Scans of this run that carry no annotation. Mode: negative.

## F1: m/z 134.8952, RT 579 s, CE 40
99.926, 6; 117.919, 1; 134.895, 100

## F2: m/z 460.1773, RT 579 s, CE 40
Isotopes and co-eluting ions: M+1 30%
68.092, 26; 79.947, 29; 172.958, 29; 302.302, 100; 306.078, 55; 333.395, 31

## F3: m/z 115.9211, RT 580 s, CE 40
99.926, 40; 100.926, 1; 115.921, 100

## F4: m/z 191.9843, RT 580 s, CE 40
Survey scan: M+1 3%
59.014, 100; 65.080, 3; 107.927, 6; 109.977, 2

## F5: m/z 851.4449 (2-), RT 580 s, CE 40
123.057, 17; 124.041, 18; 127.052, 49; 128.036, 100; 141.067, 21; 153.067, 16; 166.062, 20; 180.078, 32; 181.062, 17; 184.109, 16; 198.089, 26; 237.136, 20; 241.167, 17; 255.148, 21

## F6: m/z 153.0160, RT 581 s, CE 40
62.596, 4; 68.430, 4; 71.259, 4; 85.797, 4; 102.668, 4; 130.202, 4; 133.010, 100; 140.120, 4; 153.016, 15

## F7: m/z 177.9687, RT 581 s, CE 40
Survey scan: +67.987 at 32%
59.014, 100; 91.922, 4; 108.924, 4; 123.101, 3; 149.136, 4; 172.107, 4

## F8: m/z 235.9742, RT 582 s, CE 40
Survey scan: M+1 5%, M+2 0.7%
59.014, 100; 191.984, 8; 208.951, 3; 235.974, 4

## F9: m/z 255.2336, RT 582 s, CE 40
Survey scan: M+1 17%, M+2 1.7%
255.170, 1; 255.234, 100; 255.314, 1

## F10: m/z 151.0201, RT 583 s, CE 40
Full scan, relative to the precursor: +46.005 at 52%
118.900, 10; 131.014, 100; 132.013, 31; 132.973, 10; 136.017, 30; 151.022, 16

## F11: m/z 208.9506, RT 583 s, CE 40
59.014, 20; 118.004, 19; 155.176, 14; 171.938, 14; 178.911, 100; 206.017, 14; 208.952, 28

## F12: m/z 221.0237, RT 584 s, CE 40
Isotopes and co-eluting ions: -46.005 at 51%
59.014, 9; 87.007, 5; 89.003, 16; 177.968, 6; 221.024, 100

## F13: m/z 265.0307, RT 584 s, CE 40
58.901, 19; 131.014, 33; 133.010, 100; 142.926, 64; 265.033, 29

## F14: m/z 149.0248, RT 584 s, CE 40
59.203, 94; 60.933, 82; 87.746, 89; 127.968, 97; 133.560, 100

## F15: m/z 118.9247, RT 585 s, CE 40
52.947, 1; 59.944, 1; 99.926, 2; 101.924, 5; 101.931, 1; 102.930, 1; 118.925, 100

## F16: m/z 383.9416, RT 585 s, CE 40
55.950, 18; 59.014, 100; 75.059, 18; 80.973, 22; 107.120, 18; 225.248, 20; 235.975, 51; 265.889, 20

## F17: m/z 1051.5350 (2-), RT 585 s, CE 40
263.183, 14; 502.062, 16; 773.161, 19; 1051.538, 100; 1107.452, 20; 1228.570, 19; 1966.845, 19

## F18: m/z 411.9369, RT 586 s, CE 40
59.014, 94; 83.963, 61; 88.097, 62; 89.991, 60; 195.199, 67; 235.973, 100

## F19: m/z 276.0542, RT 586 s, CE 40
106.098, 30; 129.060, 30; 130.018, 100; 131.015, 88; 134.943, 29; 172.007, 34; 172.951, 44; 235.136, 30; 276.055, 53

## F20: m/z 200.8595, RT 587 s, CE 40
59.014, 9; 99.926, 100; 100.926, 3; 200.860, 69

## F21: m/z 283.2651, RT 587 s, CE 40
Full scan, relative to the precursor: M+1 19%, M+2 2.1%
283.169, 1; 283.265, 100; 283.340, 1

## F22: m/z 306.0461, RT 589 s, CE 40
58.014, 39; 174.024, 68; 175.022, 49; 288.035, 100; 293.976, 44; 302.301, 46

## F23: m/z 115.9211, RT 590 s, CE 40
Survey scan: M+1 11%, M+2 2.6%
99.926, 39; 100.926, 1; 115.921, 100

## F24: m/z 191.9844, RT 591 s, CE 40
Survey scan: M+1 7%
59.014, 100; 88.986, 2; 107.926, 6; 172.937, 2; 174.810, 3

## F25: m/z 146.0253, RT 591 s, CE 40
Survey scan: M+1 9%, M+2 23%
54.741, 5; 64.239, 5; 77.708, 6; 78.500, 6; 132.440, 6; 146.025, 100

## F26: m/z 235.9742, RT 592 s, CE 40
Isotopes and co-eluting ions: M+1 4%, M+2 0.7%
59.014, 100; 191.985, 8; 208.951, 3; 235.974, 5

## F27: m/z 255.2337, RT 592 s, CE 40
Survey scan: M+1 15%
63.808, 1; 255.234, 100

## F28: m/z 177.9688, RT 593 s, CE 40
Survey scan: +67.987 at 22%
51.897, 4; 59.014, 100; 90.924, 5; 151.953, 5

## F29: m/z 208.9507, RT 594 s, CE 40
59.014, 36; 126.003, 18; 167.982, 21; 177.904, 23; 178.910, 100; 201.152, 23; 208.951, 27

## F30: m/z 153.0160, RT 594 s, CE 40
52.917, 6; 80.039, 6; 133.010, 100; 153.017, 20

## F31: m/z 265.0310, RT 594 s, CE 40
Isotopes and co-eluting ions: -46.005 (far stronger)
131.014, 16; 133.010, 100; 142.926, 54; 160.983, 15; 221.022, 19; 265.032, 19

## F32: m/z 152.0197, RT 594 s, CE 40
99.964, 8; 132.013, 100; 133.010, 34; 152.020, 19

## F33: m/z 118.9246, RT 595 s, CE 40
59.076, 1; 83.050, 1; 99.926, 2; 101.924, 5; 101.930, 1; 118.925, 100

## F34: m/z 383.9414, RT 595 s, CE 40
59.014, 100; 87.107, 16; 116.107, 16; 135.824, 17; 177.061, 17; 191.029, 18; 207.980, 29; 235.975, 38; 302.290, 20; 305.666, 17

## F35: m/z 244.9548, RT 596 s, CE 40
141.928, 3; 142.925, 100; 143.926, 7; 218.904, 3; 244.955, 46

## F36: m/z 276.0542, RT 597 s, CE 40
59.923, 31; 63.987, 31; 73.077, 31; 98.871, 29; 101.010, 34; 118.125, 31; 130.017, 100; 131.014, 91; 151.805, 36; 232.048, 39

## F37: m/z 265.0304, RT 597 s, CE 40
65.030, 14; 87.872, 15; 133.009, 100; 142.925, 36; 221.023, 18; 265.031, 35

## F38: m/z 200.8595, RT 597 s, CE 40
59.014, 7; 99.926, 100; 100.926, 4; 200.860, 65

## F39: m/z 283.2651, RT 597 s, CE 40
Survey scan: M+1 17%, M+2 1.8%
70.815, 1; 70.820, 1; 283.265, 100

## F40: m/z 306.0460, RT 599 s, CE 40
51.161, 31; 61.247, 30; 66.279, 32; 114.588, 27; 174.025, 93; 175.022, 86; 288.036, 100

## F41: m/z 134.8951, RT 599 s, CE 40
99.926, 5; 108.869, 1; 134.895, 100

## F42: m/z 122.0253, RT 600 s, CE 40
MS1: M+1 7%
53.008, 12; 61.941, 9; 66.035, 36; 94.030, 92; 122.025, 100

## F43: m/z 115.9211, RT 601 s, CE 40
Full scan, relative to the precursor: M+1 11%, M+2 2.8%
99.926, 41; 100.926, 1; 115.921, 100

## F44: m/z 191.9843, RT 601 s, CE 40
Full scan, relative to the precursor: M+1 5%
56.241, 2; 59.014, 100; 69.837, 3; 99.941, 3; 107.927, 6

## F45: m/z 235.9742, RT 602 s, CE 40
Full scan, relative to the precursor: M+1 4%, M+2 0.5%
59.014, 100; 191.985, 8; 208.951, 3; 235.974, 5

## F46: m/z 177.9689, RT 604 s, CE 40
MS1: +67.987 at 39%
51.180, 4; 52.104, 3; 53.310, 4; 54.107, 3; 59.014, 100; 84.145, 3; 123.230, 4; 123.958, 5; 171.718, 4

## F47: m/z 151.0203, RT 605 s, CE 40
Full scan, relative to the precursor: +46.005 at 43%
75.048, 9; 88.039, 9; 130.925, 9; 131.015, 100; 132.013, 36; 136.017, 27; 137.021, 9

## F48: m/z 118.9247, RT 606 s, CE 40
99.926, 2; 101.924, 6; 101.930, 1; 118.925, 100

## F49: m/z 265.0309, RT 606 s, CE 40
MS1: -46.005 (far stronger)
73.059, 14; 82.016, 14; 131.014, 16; 133.009, 100; 142.926, 50; 265.032, 28

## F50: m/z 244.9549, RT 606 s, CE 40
120.841, 3; 142.925, 100; 143.926, 6; 244.955, 49

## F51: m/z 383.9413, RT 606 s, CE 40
59.014, 100; 100.137, 20; 135.909, 16; 207.981, 28; 235.973, 24; 250.035, 20

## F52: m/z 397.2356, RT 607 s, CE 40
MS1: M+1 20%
59.014, 100; 61.916, 34; 127.952, 35; 201.019, 39; 212.993, 33; 366.378, 43

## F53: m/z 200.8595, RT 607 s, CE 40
59.014, 8; 99.926, 100; 100.926, 4; 200.860, 69

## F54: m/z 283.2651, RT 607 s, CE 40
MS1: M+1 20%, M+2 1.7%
283.189, 1; 283.265, 100

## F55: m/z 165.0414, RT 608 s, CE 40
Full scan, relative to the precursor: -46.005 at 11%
74.991, 9; 118.925, 4; 131.888, 4; 149.010, 100; 165.042, 15

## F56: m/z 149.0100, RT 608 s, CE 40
59.163, 15; 74.991, 26; 81.934, 18; 149.010, 100

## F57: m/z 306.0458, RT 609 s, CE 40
59.014, 43; 131.013, 62; 171.060, 34; 174.025, 87; 175.021, 93; 264.859, 39; 267.758, 42; 288.035, 100

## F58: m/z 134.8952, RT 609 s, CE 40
55.941, 1; 61.926, 1; 99.926, 6; 134.895, 100

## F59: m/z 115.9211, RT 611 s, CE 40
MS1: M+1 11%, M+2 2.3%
99.926, 40; 100.926, 1; 115.921, 100

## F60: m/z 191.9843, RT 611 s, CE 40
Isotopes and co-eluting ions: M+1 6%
59.014, 100; 107.927, 6; 149.938, 4

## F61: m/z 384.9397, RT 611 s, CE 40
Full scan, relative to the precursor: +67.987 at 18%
59.014, 100; 63.924, 27; 168.051, 30; 172.961, 33; 194.085, 26; 235.974, 31; 270.902, 29

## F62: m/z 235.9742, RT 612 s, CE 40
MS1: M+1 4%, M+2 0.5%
59.014, 100; 191.985, 8; 208.951, 3; 235.974, 5

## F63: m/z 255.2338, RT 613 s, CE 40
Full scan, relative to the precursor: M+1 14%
255.157, 1; 255.168, 1; 255.234, 100; 255.297, 1

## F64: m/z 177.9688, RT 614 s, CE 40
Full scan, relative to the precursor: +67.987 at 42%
59.014, 100; 91.931, 4; 154.923, 5; 172.978, 5

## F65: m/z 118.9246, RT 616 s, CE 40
68.027, 1; 76.096, 1; 90.890, 1; 99.926, 3; 101.924, 5; 101.931, 1; 118.925, 100

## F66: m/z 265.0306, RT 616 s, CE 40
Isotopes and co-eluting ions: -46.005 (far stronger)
133.010, 100; 135.014, 11; 142.925, 39; 143.991, 11; 156.896, 10; 221.024, 24; 234.092, 12; 265.030, 30

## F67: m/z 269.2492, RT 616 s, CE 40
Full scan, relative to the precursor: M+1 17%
204.946, 13; 269.249, 100

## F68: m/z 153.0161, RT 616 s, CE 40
101.006, 5; 117.864, 6; 120.897, 5; 130.084, 6; 133.010, 100; 153.016, 15

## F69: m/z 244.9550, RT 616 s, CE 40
142.925, 100; 143.926, 7; 147.864, 2; 244.955, 41

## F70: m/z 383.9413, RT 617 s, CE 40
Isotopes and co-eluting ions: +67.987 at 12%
52.080, 18; 59.014, 100; 235.974, 30; 255.026, 20; 327.742, 19

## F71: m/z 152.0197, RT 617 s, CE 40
74.901, 8; 132.013, 100; 133.010, 46; 152.020, 15

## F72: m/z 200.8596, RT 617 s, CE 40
59.014, 7; 99.926, 100; 100.926, 3; 200.860, 68

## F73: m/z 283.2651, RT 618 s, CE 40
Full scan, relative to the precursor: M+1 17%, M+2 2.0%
219.897, 1; 283.265, 100

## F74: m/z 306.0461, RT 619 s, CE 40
64.905, 28; 77.904, 24; 131.014, 45; 174.025, 86; 175.021, 63; 175.040, 30; 197.148, 28; 288.035, 100

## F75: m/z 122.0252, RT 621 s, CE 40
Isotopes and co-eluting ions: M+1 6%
66.035, 36; 85.902, 12; 94.030, 96; 122.025, 100

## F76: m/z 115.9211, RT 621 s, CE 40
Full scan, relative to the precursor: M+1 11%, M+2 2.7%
99.926, 40; 100.926, 1; 115.921, 100

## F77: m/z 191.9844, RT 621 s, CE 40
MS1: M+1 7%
51.961, 2; 59.014, 100; 73.079, 3; 105.947, 3; 107.927, 7; 150.935, 4

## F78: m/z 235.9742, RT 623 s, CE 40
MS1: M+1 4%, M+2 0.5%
59.014, 100; 191.985, 8; 208.951, 3; 235.974, 5

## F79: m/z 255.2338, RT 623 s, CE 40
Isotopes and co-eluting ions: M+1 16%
206.182, 1; 255.234, 100

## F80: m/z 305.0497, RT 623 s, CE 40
130.018, 41; 174.025, 100; 217.777, 26; 287.040, 71

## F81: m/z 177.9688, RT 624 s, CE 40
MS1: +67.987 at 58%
54.986, 4; 59.014, 100; 91.932, 5; 166.889, 4

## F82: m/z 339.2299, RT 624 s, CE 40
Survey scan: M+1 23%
51.921, 13; 60.810, 13; 62.614, 17; 66.791, 13; 74.497, 13; 114.181, 17; 149.133, 14; 339.230, 100

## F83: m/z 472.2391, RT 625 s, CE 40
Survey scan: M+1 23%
76.620, 85; 80.706, 80; 101.143, 92; 240.837, 85; 302.448, 97; 401.090, 100

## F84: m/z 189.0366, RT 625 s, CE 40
59.764, 46; 87.552, 47; 99.926, 56; 115.921, 100; 139.946, 52

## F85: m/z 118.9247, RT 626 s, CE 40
99.926, 2; 101.924, 5; 101.931, 1; 118.925, 100

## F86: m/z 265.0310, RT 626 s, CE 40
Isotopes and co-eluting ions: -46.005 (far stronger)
131.014, 27; 133.009, 100; 142.925, 43; 221.025, 29; 247.019, 12; 265.031, 31

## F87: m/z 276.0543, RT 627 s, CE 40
130.018, 63; 131.014, 100; 137.900, 17; 142.925, 20; 144.033, 33; 145.030, 48; 198.085, 17; 276.055, 50

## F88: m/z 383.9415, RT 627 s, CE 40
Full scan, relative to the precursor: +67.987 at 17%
59.014, 100; 67.941, 23; 235.976, 41; 270.255, 24

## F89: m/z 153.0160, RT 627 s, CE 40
72.247, 6; 108.753, 6; 127.385, 6; 133.010, 100; 153.016, 28

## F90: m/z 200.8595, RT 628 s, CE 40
59.014, 7; 99.926, 100; 100.926, 3; 200.860, 67

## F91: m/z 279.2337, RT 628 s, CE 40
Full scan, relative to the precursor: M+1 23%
66.100, 100

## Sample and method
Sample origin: Mus musculus
MS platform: Thermo Q Exactive HF hybrid Orbitrap
Preparation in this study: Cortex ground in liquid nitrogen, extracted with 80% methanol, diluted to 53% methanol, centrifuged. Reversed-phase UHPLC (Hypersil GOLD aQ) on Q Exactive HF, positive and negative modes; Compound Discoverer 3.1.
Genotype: FMR1 knockout
Material: anterior cingulate cortex
Sample: chromatography: Reversed phase; Thermo Hypersil GOLD aQ (100 x 2.1mm,1.9um); treatment: KO; sample source: Anterior Cingulate Cortex
Study: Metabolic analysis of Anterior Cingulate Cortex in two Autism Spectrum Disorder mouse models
